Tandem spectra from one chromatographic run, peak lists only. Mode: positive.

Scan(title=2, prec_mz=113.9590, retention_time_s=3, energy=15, ms2=[(50.576, 229), (63.038, 999), (80.159, 344), (81.145, 456)])

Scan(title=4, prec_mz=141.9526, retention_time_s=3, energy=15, ms2=[(97.966, 454), (100.925, 696), (115.238, 878), (115.963, 999)])

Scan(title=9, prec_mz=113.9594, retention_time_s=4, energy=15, ms2=[(80.011, 999), (96.631, 787)])

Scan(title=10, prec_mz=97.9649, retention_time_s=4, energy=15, ms2=[(90.737, 999)])

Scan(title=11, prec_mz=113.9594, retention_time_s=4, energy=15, ms2=[(113.955, 999)])

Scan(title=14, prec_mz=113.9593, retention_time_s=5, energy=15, ms2=[(80.769, 999), (94.157, 783)])

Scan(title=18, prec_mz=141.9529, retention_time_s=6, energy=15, ms2=[(98.055, 999)])

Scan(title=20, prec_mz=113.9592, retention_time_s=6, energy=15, ms2=[(59.829, 527), (77.763, 611), (83.527, 999), (98.507, 389), (104.603, 468), (105.704, 444), (111.171, 472)])

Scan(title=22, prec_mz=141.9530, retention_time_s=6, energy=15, ms2=[(84.942, 999)])

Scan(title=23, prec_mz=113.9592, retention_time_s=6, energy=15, ms2=[(77.034, 999)])

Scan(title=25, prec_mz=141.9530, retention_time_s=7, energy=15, ms2=[(70.062, 999)])

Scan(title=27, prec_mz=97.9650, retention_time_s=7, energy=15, ms2=[(64.723, 467), (90.128, 999)])

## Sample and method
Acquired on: Waters SYNAPT G2-S
